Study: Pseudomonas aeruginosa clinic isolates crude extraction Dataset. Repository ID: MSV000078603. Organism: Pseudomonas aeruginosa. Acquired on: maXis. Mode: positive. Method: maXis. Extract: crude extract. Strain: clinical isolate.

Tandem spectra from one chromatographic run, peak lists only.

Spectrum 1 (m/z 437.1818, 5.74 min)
237.101 | 5
242.723 | 7
259.870 | 5
279.881 | 5
284.136 | 5
285.351 | 6
302.869 | 5
303.114 | 5
313.878 | 6
316.831 | 6
332.853 | 5
339.213 | 12
342.813 | 5
342.854 | 6
354.830 | 5
359.446 | 7
362.859 | 5
368.868 | 8
372.401 | 5
372.839 | 6
377.875 | 5
378.862 | 6
385.183 | 6
386.027 | 5
386.320 | 6
398.844 | 6
431.979 | 5
437.182 | 100

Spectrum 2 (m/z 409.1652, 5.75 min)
118.060 | 10
128.971 | 11
169.108 | 12
224.886 | 10
229.072 | 10
252.864 | 11
256.888 | 16
269.022 | 11
285.060 | 11
307.177 | 10
308.912 | 11
316.837 | 11
319.844 | 13
321.203 | 42
322.201 | 15
327.862 | 11
332.859 | 14
334.853 | 13
336.862 | 13
338.865 | 14
339.210 | 59
340.212 | 29
343.133 | 11
350.281 | 12
357.228 | 14
359.254 | 11
370.873 | 30
409.165 | 100

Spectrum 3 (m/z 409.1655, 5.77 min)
176.883 | 12
195.106 | 13
201.942 | 13
233.078 | 12
235.071 | 13
241.853 | 14
247.125 | 17
256.875 | 13
260.910 | 14
299.899 | 13
309.120 | 14
310.909 | 17
312.903 | 15
315.872 | 15
321.202 | 94
321.996 | 15
322.205 | 23
327.873 | 13
339.213 | 50
340.217 | 15
350.866 | 16
353.220 | 21
357.219 | 32
357.800 | 13
358.221 | 12
368.875 | 19
370.875 | 25
409.163 | 100

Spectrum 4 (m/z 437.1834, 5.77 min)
133.064 | 6
157.062 | 6
205.912 | 7
223.914 | 7
227.047 | 6
232.929 | 7
237.082 | 6
247.757 | 6
249.036 | 6
250.139 | 7
252.921 | 7
258.139 | 6
264.909 | 6
270.923 | 6
280.200 | 7
303.114 | 14
316.155 | 7
320.848 | 6
328.377 | 6
336.391 | 7
351.369 | 8
351.846 | 6
353.157 | 6
371.860 | 6
378.864 | 10
383.822 | 7
403.195 | 14
437.182 | 100

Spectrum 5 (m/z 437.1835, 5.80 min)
122.085 | 6
125.001 | 6
129.095 | 7
157.100 | 6
194.909 | 6
229.027 | 6
256.884 | 6
263.916 | 8
279.089 | 6
280.210 | 7
282.944 | 6
300.903 | 6
303.115 | 12
324.045 | 6
338.876 | 6
342.836 | 10
344.022 | 6
360.763 | 6
360.846 | 6
368.868 | 10
371.235 | 7
377.170 | 6
378.860 | 7
395.028 | 6
397.844 | 6
401.494 | 6
432.866 | 7
437.182 | 100

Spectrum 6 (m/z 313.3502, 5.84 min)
67.888 | 6
83.939 | 5
98.939 | 5
106.083 | 11
167.054 | 8
183.061 | 5
201.074 | 8
213.197 | 6
219.087 | 9
252.905 | 6
258.892 | 5
258.967 | 5
260.897 | 6
261.910 | 5
276.900 | 21
278.897 | 7
279.196 | 5
279.907 | 5
284.891 | 5
286.882 | 5
290.054 | 5
294.910 | 14
294.956 | 5
296.324 | 100
296.910 | 6
297.327 | 26
298.210 | 5
308.905 | 8

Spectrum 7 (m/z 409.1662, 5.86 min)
121.028 | 8
121.958 | 7
135.146 | 7
159.166 | 8
235.071 | 8
242.832 | 8
242.934 | 8
283.138 | 7
288.890 | 8
299.894 | 7
305.120 | 7
306.699 | 7
314.016 | 7
314.845 | 11
316.841 | 15
321.200 | 39
323.225 | 7
327.869 | 7
332.854 | 7
334.851 | 20
337.388 | 8
339.215 | 40
341.227 | 11
346.324 | 7
352.867 | 11
354.830 | 7
382.374 | 7
409.165 | 100

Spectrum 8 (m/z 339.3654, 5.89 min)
111.004 | 8
112.970 | 8
114.127 | 9
120.081 | 8
187.016 | 8
197.087 | 8
239.930 | 8
243.862 | 9
247.112 | 13
256.878 | 8
260.066 | 10
260.894 | 10
271.129 | 8
275.882 | 9
276.947 | 9
278.897 | 13
279.897 | 8
284.136 | 8
297.915 | 8
302.891 | 10
308.896 | 8
310.914 | 8
320.146 | 9
322.339 | 100
323.207 | 8
323.341 | 44
330.868 | 8
337.238 | 10

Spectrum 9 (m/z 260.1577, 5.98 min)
115.904 | 7
123.932 | 6
132.073 | 9
134.938 | 6
143.897 | 6
147.063 | 15
148.067 | 9
159.061 | 9
164.145 | 6
172.961 | 7
174.860 | 6
175.059 | 100
176.064 | 10
184.124 | 6
186.053 | 9
188.061 | 18
198.923 | 25
200.922 | 21
201.919 | 9
216.927 | 13
218.926 | 18
222.817 | 6
234.938 | 8
236.942 | 22
238.936 | 9
252.945 | 10
254.951 | 17
260.157 | 73

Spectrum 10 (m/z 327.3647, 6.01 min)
136.982 | 6
137.049 | 5
177.927 | 6
193.944 | 11
194.903 | 6
203.020 | 5
210.888 | 5
212.040 | 6
215.022 | 6
221.916 | 5
235.895 | 6
237.128 | 5
242.045 | 6
242.918 | 6
248.932 | 5
249.900 | 6
258.081 | 5
261.904 | 5
268.890 | 6
270.900 | 6
280.204 | 5
290.912 | 6
298.874 | 5
304.901 | 6
305.885 | 6
310.337 | 100
311.341 | 23
312.341 | 7

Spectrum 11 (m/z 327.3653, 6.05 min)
136.984 | 8
155.915 | 9
158.920 | 8
168.060 | 8
183.044 | 9
185.077 | 11
193.950 | 9
201.075 | 13
202.057 | 10
212.909 | 9
215.877 | 8
227.875 | 8
234.864 | 11
241.037 | 9
245.059 | 9
248.851 | 9
250.856 | 12
255.108 | 8
259.890 | 11
266.011 | 12
268.163 | 8
281.140 | 8
295.828 | 10
299.094 | 8
310.290 | 9
310.338 | 100
311.341 | 44
312.333 | 9

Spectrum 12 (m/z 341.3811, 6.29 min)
56.897 | 10
110.973 | 10
133.128 | 10
143.966 | 10
152.119 | 11
161.956 | 15
191.046 | 12
224.888 | 12
232.920 | 12
242.076 | 10
272.881 | 12
286.873 | 11
289.120 | 11
290.903 | 13
291.886 | 10
293.895 | 12
294.912 | 10
305.366 | 14
321.205 | 20
321.939 | 13
322.332 | 12
324.354 | 100
324.820 | 11
325.354 | 27
326.354 | 15
329.875 | 10
337.201 | 10
339.211 | 23

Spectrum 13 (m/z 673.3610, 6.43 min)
171.020 | 7
205.185 | 8
209.055 | 7
210.043 | 6
244.132 | 8
271.283 | 8
315.094 | 16
316.105 | 6
336.154 | 7
349.266 | 6
357.202 | 6
361.175 | 6
381.254 | 24
382.251 | 9
401.881 | 7
415.678 | 6
450.807 | 6
477.020 | 6
504.232 | 13
526.172 | 6
527.304 | 16
528.313 | 12
544.274 | 6
557.143 | 6
592.650 | 8
617.711 | 6
670.209 | 7
673.359 | 100

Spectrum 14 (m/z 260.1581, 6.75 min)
84.871 | 6
110.973 | 5
130.069 | 7
133.841 | 6
137.847 | 7
146.054 | 11
147.065 | 12
155.097 | 6
158.059 | 6
162.047 | 9
175.058 | 98
176.063 | 16
180.943 | 7
186.049 | 10
188.066 | 17
194.902 | 5
198.915 | 13
199.029 | 6
200.920 | 34
212.919 | 6
216.907 | 6
216.930 | 9
218.932 | 15
234.938 | 10
236.940 | 25
255.881 | 6
258.218 | 6
260.159 | 100

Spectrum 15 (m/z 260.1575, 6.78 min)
65.013 | 9
71.922 | 8
124.970 | 9
129.102 | 8
130.059 | 8
131.082 | 8
146.055 | 9
147.063 | 16
148.067 | 12
165.916 | 8
169.173 | 9
175.058 | 93
176.064 | 14
186.049 | 14
188.067 | 18
194.906 | 8
198.920 | 13
199.911 | 13
200.920 | 14
204.030 | 8
204.093 | 8
216.921 | 25
234.934 | 17
234.971 | 9
235.166 | 8
235.941 | 11
236.941 | 20
260.157 | 100

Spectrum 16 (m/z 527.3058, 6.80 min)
95.083 | 10
127.033 | 12
129.007 | 10
162.141 | 13
211.124 | 68
231.072 | 12
274.012 | 10
298.905 | 10
317.848 | 13
357.180 | 47
358.186 | 18
359.872 | 12
369.826 | 12
378.115 | 11
381.252 | 34
382.255 | 22
395.483 | 11
400.248 | 10
401.837 | 13
403.006 | 11
411.839 | 10
423.333 | 11
435.434 | 13
470.787 | 13
478.094 | 12
506.797 | 14
507.986 | 13
527.306 | 100

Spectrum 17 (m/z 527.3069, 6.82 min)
169.045 | 14
210.089 | 16
211.126 | 64
222.123 | 14
229.135 | 14
283.892 | 17
291.282 | 15
292.067 | 15
292.900 | 16
301.134 | 14
302.198 | 16
308.136 | 14
312.867 | 17
315.144 | 15
321.172 | 18
334.089 | 16
352.851 | 14
357.181 | 72
358.178 | 14
381.249 | 69
382.256 | 16
392.431 | 18
396.853 | 17
461.146 | 14
465.273 | 18
474.807 | 14
482.885 | 14
527.305 | 100

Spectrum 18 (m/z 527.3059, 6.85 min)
114.860 | 8
156.955 | 8
169.067 | 8
170.118 | 8
211.122 | 63
212.131 | 11
214.987 | 9
219.083 | 8
253.909 | 9
260.153 | 8
277.079 | 8
307.382 | 9
313.138 | 8
335.133 | 13
357.182 | 34
358.184 | 14
359.865 | 9
366.852 | 8
379.799 | 9
381.250 | 43
382.250 | 12
382.884 | 11
413.791 | 9
449.146 | 11
480.816 | 8
489.292 | 8
512.344 | 8
527.307 | 100

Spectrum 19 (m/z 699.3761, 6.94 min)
171.033 | 14
211.130 | 22
311.223 | 11
315.093 | 36
317.065 | 10
394.285 | 10
407.266 | 22
419.825 | 14
437.965 | 10
455.763 | 11
490.415 | 12
490.855 | 11
503.223 | 12
531.373 | 17
540.776 | 13
545.091 | 10
547.267 | 10
553.325 | 18
567.776 | 11
578.188 | 13
578.360 | 10
592.751 | 10
594.147 | 14
601.139 | 12
613.275 | 12
633.411 | 11
683.409 | 12
699.375 | 100

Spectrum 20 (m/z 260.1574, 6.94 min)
106.961 | 7
110.975 | 7
114.108 | 8
137.077 | 7
145.014 | 8
147.061 | 9
158.054 | 7
160.003 | 7
163.992 | 7
175.058 | 71
176.062 | 28
182.912 | 8
186.047 | 14
187.048 | 7
188.065 | 22
195.918 | 7
198.926 | 10
200.918 | 17
201.916 | 10
202.921 | 8
216.931 | 16
218.933 | 31
221.102 | 7
234.943 | 13
252.941 | 10
254.948 | 7
254.975 | 8
260.157 | 100

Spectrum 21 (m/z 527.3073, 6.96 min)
101.073 | 9
140.077 | 7
174.071 | 7
210.949 | 7
211.125 | 59
222.927 | 8
225.157 | 7
268.883 | 7
285.135 | 9
298.083 | 9
315.183 | 9
318.838 | 8
332.241 | 8
332.891 | 11
335.141 | 9
335.946 | 9
344.863 | 8
357.181 | 38
358.236 | 8
361.020 | 8
381.252 | 55
382.251 | 10
385.178 | 10
411.198 | 9
415.143 | 10
462.822 | 9
477.146 | 8
527.307 | 100

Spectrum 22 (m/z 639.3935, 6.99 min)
92.876 | 12
133.087 | 11
167.076 | 9
184.063 | 10
255.151 | 13
293.888 | 9
302.063 | 12
311.044 | 9
315.102 | 10
363.162 | 11
363.261 | 10
429.849 | 10
439.056 | 11
439.786 | 9
446.855 | 9
449.158 | 10
453.769 | 10
460.817 | 10
472.478 | 11
519.958 | 11
536.221 | 12
548.794 | 9
556.772 | 12
558.223 | 11
581.119 | 11
619.091 | 10
637.277 | 10
639.394 | 100

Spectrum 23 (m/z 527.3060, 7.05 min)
185.011 | 17
210.886 | 18
227.089 | 15
266.156 | 20
270.185 | 17
285.171 | 17
321.079 | 21
331.223 | 16
332.851 | 21
334.260 | 18
357.181 | 39
369.344 | 15
377.187 | 14
377.315 | 15
381.248 | 36
382.255 | 15
408.166 | 15
411.108 | 18
414.742 | 17
415.423 | 18
434.832 | 17
451.471 | 16
479.282 | 15
485.783 | 18
488.800 | 16
504.308 | 20
510.293 | 16
527.304 | 100

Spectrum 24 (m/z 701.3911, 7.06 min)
169.841 | 10
171.134 | 9
215.147 | 8
315.094 | 13
332.760 | 7
333.105 | 7
359.872 | 8
385.195 | 7
399.428 | 7
409.284 | 30
410.298 | 7
412.832 | 10
417.160 | 8
503.183 | 9
510.616 | 8
520.335 | 9
530.777 | 10
531.249 | 8
548.748 | 8
555.334 | 16
556.345 | 12
557.354 | 8
601.710 | 7
604.000 | 8
656.383 | 7
656.709 | 8
698.451 | 8
701.388 | 100

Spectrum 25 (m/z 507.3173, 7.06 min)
104.101 | 5
171.132 | 8
199.164 | 5
203.099 | 5
207.050 | 5
241.016 | 5
260.910 | 5
265.036 | 5
302.900 | 6
304.186 | 5
311.041 | 5
315.178 | 5
315.847 | 6
327.145 | 5
331.209 | 6
335.880 | 6
370.863 | 5
371.157 | 6
380.843 | 5
382.036 | 6
390.998 | 5
411.835 | 5
423.014 | 5
447.432 | 6
456.753 | 5
480.166 | 5
485.148 | 5
507.317 | 100

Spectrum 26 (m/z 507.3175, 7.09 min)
135.114 | 10
153.127 | 13
170.991 | 10
171.135 | 13
185.016 | 10
215.051 | 9
218.777 | 11
277.884 | 10
290.122 | 11
303.867 | 9
304.852 | 9
309.958 | 10
329.131 | 11
330.847 | 11
338.115 | 9
339.213 | 17
342.117 | 11
353.090 | 10
372.885 | 12
389.081 | 10
389.297 | 11
403.002 | 12
404.781 | 9
409.115 | 10
472.249 | 10
489.790 | 10
505.300 | 10
507.316 | 100

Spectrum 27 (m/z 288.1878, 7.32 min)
53.961 | 13
118.058 | 11
125.830 | 11
157.085 | 10
159.209 | 10
167.032 | 12
174.056 | 13
175.058 | 100
176.065 | 11
178.132 | 11
186.053 | 54
186.095 | 13
187.051 | 18
188.071 | 11
189.070 | 18
199.147 | 13
206.887 | 12
207.107 | 11
213.790 | 10
224.102 | 10
227.917 | 14
228.924 | 12
231.920 | 13
246.921 | 11
252.150 | 11
275.786 | 12
286.169 | 27
288.188 | 96

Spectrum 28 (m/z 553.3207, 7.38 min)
54.958 | 12
187.054 | 15
188.995 | 12
211.001 | 12
211.126 | 30
220.168 | 22
235.080 | 14
271.276 | 14
283.165 | 15
288.143 | 14
293.159 | 13
357.175 | 56
358.180 | 15
382.837 | 13
407.267 | 48
408.274 | 24
411.104 | 13
415.184 | 12
420.192 | 13
425.681 | 14
440.800 | 14
448.842 | 12
470.793 | 16
480.964 | 15
491.803 | 13
535.318 | 17
551.341 | 12
553.318 | 100

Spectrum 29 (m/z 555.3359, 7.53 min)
91.048 | 11
160.076 | 12
211.123 | 10
239.159 | 10
245.031 | 12
257.133 | 10
272.263 | 12
321.207 | 10
327.095 | 10
350.877 | 10
350.903 | 10
357.177 | 44
357.920 | 10
358.179 | 10
361.852 | 13
369.061 | 12
385.211 | 11
408.789 | 10
409.281 | 43
412.222 | 10
441.778 | 11
448.792 | 11
449.778 | 10
453.977 | 10
476.772 | 10
485.923 | 11
542.040 | 10
555.335 | 100

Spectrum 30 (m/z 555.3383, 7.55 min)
129.106 | 20
169.039 | 18
185.108 | 14
187.051 | 13
198.230 | 15
206.978 | 15
213.226 | 13
220.930 | 15
241.980 | 13
282.105 | 14
288.691 | 17
291.146 | 16
357.112 | 15
357.177 | 27
358.179 | 13
370.879 | 13
386.211 | 14
392.836 | 13
409.284 | 54
410.288 | 20
425.837 | 17
427.732 | 16
451.290 | 14
488.800 | 21
490.816 | 14
550.310 | 14
553.337 | 14
555.336 | 100

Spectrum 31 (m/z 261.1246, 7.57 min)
102.031 | 10
112.841 | 19
125.982 | 9
132.095 | 9
133.060 | 11
133.133 | 10
146.058 | 11
153.013 | 11
174.056 | 13
175.057 | 100
176.065 | 19
176.888 | 10
183.127 | 12
186.067 | 11
188.067 | 33
189.068 | 18
194.091 | 13
198.931 | 11
200.919 | 21
203.085 | 11
218.937 | 10
224.883 | 11
234.951 | 13
236.938 | 10
236.960 | 14
253.947 | 11
254.943 | 11
261.128 | 20

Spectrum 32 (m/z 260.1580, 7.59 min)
53.023 | 10
94.979 | 9
99.851 | 8
112.839 | 11
146.053 | 15
147.063 | 11
148.001 | 9
158.071 | 9
175.057 | 72
176.065 | 16
176.185 | 9
176.901 | 11
178.912 | 9
180.913 | 9
188.065 | 35
189.075 | 18
190.072 | 10
200.919 | 14
202.887 | 13
212.918 | 14
216.924 | 14
218.932 | 11
234.943 | 9
236.937 | 13
245.117 | 9
252.951 | 8
258.139 | 14
260.156 | 100

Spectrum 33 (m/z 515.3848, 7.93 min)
231.138 | 7
240.147 | 12
295.195 | 8
299.183 | 8
313.258 | 10
329.131 | 8
350.251 | 100
350.342 | 8
350.752 | 31
350.881 | 8
351.248 | 25
351.766 | 8
352.254 | 11
353.254 | 9
353.325 | 8
359.262 | 9
360.892 | 8
364.259 | 10
402.842 | 8
404.841 | 9
428.164 | 10
441.686 | 8
450.111 | 8
452.814 | 14
469.349 | 8
472.984 | 8
498.988 | 12
513.316 | 8

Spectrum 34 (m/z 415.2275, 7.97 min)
107.077 | 12
124.122 | 11
128.982 | 11
130.073 | 14
132.002 | 12
147.890 | 13
206.044 | 14
221.010 | 11
224.084 | 12
241.139 | 12
255.089 | 11
260.904 | 12
277.016 | 12
295.183 | 87
296.078 | 14
296.189 | 24
297.188 | 19
311.188 | 11
313.197 | 55
314.198 | 29
331.207 | 100
332.211 | 24
335.844 | 11
344.863 | 11
344.996 | 11
349.224 | 19
413.257 | 11
413.314 | 20

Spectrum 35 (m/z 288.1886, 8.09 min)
104.046 | 8
128.051 | 8
133.046 | 9
146.054 | 11
147.059 | 9
158.059 | 8
159.057 | 10
162.067 | 11
174.057 | 10
175.059 | 100
176.064 | 12
181.127 | 12
186.051 | 27
188.065 | 17
190.225 | 9
201.066 | 9
211.938 | 11
213.078 | 11
216.930 | 9
222.102 | 10
229.123 | 8
245.075 | 12
262.906 | 9
263.916 | 8
271.889 | 13
274.132 | 9
286.169 | 12
288.189 | 68

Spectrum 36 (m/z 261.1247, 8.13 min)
45.933 | 13
64.042 | 11
92.866 | 11
115.005 | 14
119.060 | 11
122.147 | 11
137.077 | 10
146.055 | 11
147.065 | 11
152.947 | 11
155.804 | 13
161.038 | 13
172.132 | 14
175.057 | 100
176.063 | 23
180.951 | 17
188.065 | 20
195.882 | 12
199.913 | 14
199.934 | 11
200.922 | 11
232.071 | 13
232.954 | 13
249.906 | 10
254.947 | 10
257.107 | 16
259.159 | 11
261.125 | 12

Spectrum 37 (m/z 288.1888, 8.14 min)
94.986 | 7
141.013 | 7
146.058 | 9
147.060 | 22
160.065 | 9
162.050 | 11
170.061 | 7
170.087 | 7
174.056 | 8
175.060 | 55
176.063 | 23
180.919 | 7
186.050 | 23
187.053 | 10
188.060 | 16
190.006 | 7
199.066 | 8
212.912 | 7
219.083 | 7
238.896 | 9
248.129 | 8
248.985 | 12
250.856 | 14
262.906 | 8
264.748 | 9
284.166 | 9
286.173 | 15
288.188 | 100

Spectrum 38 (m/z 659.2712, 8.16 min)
196.947 | 12
214.113 | 10
246.971 | 10
271.922 | 15
327.225 | 14
361.224 | 12
381.231 | 10
391.864 | 11
392.853 | 11
452.283 | 13
461.800 | 15
471.273 | 11
475.193 | 11
484.184 | 12
489.156 | 11
556.749 | 10
562.239 | 12
564.623 | 10
566.326 | 12
576.741 | 14
578.794 | 10
594.317 | 10
609.095 | 10
612.743 | 10
628.909 | 15
641.184 | 10
641.743 | 12
659.267 | 100

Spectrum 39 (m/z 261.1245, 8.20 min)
78.075 | 7
93.054 | 8
119.015 | 9
123.930 | 9
130.998 | 8
134.053 | 9
146.054 | 15
147.062 | 18
148.971 | 8
162.970 | 8
171.111 | 9
174.056 | 10
175.057 | 100
176.061 | 40
180.945 | 8
188.065 | 15
189.072 | 8
189.899 | 8
199.909 | 9
199.928 | 8
202.918 | 7
207.050 | 9
217.923 | 11
227.086 | 8
232.920 | 8
232.951 | 9
236.943 | 8
245.791 | 12

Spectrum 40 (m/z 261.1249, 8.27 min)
60.001 | 10
133.044 | 9
146.900 | 9
147.061 | 31
148.071 | 9
152.004 | 12
161.043 | 10
168.806 | 14
175.058 | 100
176.064 | 20
177.063 | 8
182.915 | 8
187.045 | 10
188.067 | 30
189.075 | 9
190.080 | 8
194.904 | 9
195.905 | 9
200.094 | 11
200.917 | 10
212.271 | 14
212.936 | 9
218.929 | 18
222.040 | 8
231.105 | 9
236.935 | 8
248.118 | 13
254.949 | 11

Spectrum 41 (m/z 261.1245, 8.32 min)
118.060 | 10
124.149 | 9
136.944 | 8
146.054 | 19
147.062 | 18
149.048 | 9
155.923 | 11
159.932 | 9
162.055 | 9
169.015 | 8
175.057 | 100
176.063 | 33
188.065 | 36
189.067 | 7
190.969 | 9
202.077 | 10
214.911 | 7
216.093 | 10
222.040 | 8
233.096 | 8
235.932 | 8
236.945 | 14
241.034 | 7
241.102 | 8
246.113 | 9
249.934 | 9
254.956 | 9
261.126 | 8

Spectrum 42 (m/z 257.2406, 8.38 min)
97.062 | 12
116.930 | 12
130.069 | 15
134.937 | 15
144.071 | 13
146.053 | 17
147.065 | 47
162.047 | 12
164.081 | 16
174.056 | 13
175.057 | 100
176.066 | 16
178.904 | 15
186.053 | 13
188.062 | 19
189.073 | 17
191.099 | 13
193.009 | 13
197.937 | 13
201.075 | 15
213.023 | 15
216.926 | 27
217.769 | 13
227.140 | 18
234.934 | 14
236.933 | 13
245.128 | 12
252.949 | 15

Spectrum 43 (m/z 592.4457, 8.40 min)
69.980 | 7
156.072 | 5
175.039 | 5
192.178 | 5
220.094 | 5
227.152 | 6
231.260 | 5
250.205 | 7
257.240 | 6
275.199 | 6
286.178 | 6
287.128 | 6
295.187 | 71
296.189 | 19
308.073 | 6
311.048 | 5
313.198 | 100
314.200 | 24
331.208 | 91
332.208 | 19
333.214 | 7
334.240 | 6
340.254 | 5
349.219 | 7
350.855 | 6
381.305 | 5
489.781 | 5
589.449 | 6

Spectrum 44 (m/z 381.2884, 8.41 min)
84.959 | 7
112.023 | 7
179.099 | 6
182.925 | 7
187.070 | 7
194.024 | 7
203.968 | 6
208.259 | 7
210.003 | 6
231.084 | 6
258.944 | 6
295.127 | 6
295.189 | 43
296.186 | 11
296.807 | 6
299.200 | 7
313.197 | 100
314.198 | 22
315.198 | 6
324.879 | 7
331.207 | 22
332.208 | 17
332.241 | 6
333.215 | 11
333.254 | 7
336.241 | 7
340.295 | 7
360.242 | 13

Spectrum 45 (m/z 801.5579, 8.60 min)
323.218 | 6
341.223 | 7
359.235 | 4
381.283 | 6
397.254 | 11
415.262 | 11
443.258 | 100
444.262 | 30
445.259 | 7
461.267 | 13
462.272 | 7
664.512 | 4
681.514 | 9
755.551 | 8
799.272 | 5

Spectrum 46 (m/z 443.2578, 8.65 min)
95.043 | 14
110.889 | 12
130.994 | 14
137.131 | 10
162.027 | 12
208.001 | 10
216.096 | 11
216.216 | 12
241.040 | 10
251.115 | 13
258.039 | 11
260.907 | 14
264.835 | 10
290.075 | 10
323.217 | 100
324.222 | 18
324.912 | 16
336.044 | 15
341.183 | 13
341.228 | 91
342.231 | 20
342.828 | 12
343.229 | 15
359.239 | 66
360.240 | 25
368.225 | 12
386.074 | 14
402.024 | 11

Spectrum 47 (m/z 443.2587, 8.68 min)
67.079 | 12
100.072 | 16
112.991 | 16
131.999 | 16
141.992 | 13
152.099 | 15
155.023 | 14
183.111 | 13
213.034 | 13
233.750 | 13
270.906 | 14
319.069 | 22
323.216 | 79
324.222 | 21
325.232 | 25
331.057 | 14
341.229 | 55
342.232 | 13
343.303 | 15
354.220 | 12
359.239 | 100
360.236 | 25
361.262 | 15
374.819 | 13
377.127 | 15
391.026 | 16
391.659 | 16
441.335 | 21

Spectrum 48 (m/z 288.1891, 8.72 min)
71.912 | 13
88.886 | 13
113.061 | 14
130.062 | 19
142.073 | 14
145.081 | 14
146.057 | 14
147.064 | 14
150.070 | 19
167.959 | 17
174.050 | 15
174.996 | 15
175.057 | 63
176.065 | 23
185.173 | 17
186.051 | 46
187.054 | 26
188.072 | 30
189.070 | 15
191.231 | 14
200.072 | 14
202.072 | 14
217.097 | 18
230.112 | 15
265.172 | 13
285.193 | 15
286.171 | 38
288.186 | 100

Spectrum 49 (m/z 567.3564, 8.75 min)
94.934 | 8
109.097 | 8
189.913 | 8
226.947 | 34
275.155 | 8
277.132 | 8
277.170 | 68
278.171 | 42
279.190 | 27
293.128 | 8
313.172 | 8
321.208 | 8
325.145 | 8
327.153 | 100
328.153 | 13
329.168 | 31
330.167 | 8
357.176 | 9
385.238 | 10
426.790 | 10
436.814 | 8
446.246 | 11
482.881 | 8
485.358 | 9
514.679 | 9
556.613 | 8
565.342 | 9
567.362 | 17

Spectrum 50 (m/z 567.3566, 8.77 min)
158.966 | 7
177.996 | 8
185.005 | 8
209.075 | 8
226.948 | 25
247.087 | 7
259.922 | 7
276.130 | 7
277.169 | 100
278.177 | 9
279.185 | 35
300.873 | 13
307.298 | 9
315.158 | 8
322.864 | 10
327.152 | 44
329.170 | 33
332.270 | 7
337.143 | 8
390.850 | 17
420.812 | 8
426.820 | 8
446.317 | 9
487.205 | 11
494.821 | 7
494.852 | 7
524.777 | 7
532.492 | 8

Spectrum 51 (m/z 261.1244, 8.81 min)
98.977 | 14
104.050 | 26
121.028 | 12
130.060 | 21
131.000 | 9
133.046 | 12
144.078 | 10
146.056 | 21
147.062 | 28
148.067 | 9
158.056 | 9
162.049 | 12
174.053 | 12
175.059 | 100
176.061 | 21
178.923 | 12
184.878 | 9
186.051 | 17
188.066 | 19
189.071 | 18
197.101 | 12
209.245 | 11
213.075 | 8
219.086 | 10
246.075 | 7
247.109 | 7
259.110 | 12
261.123 | 20
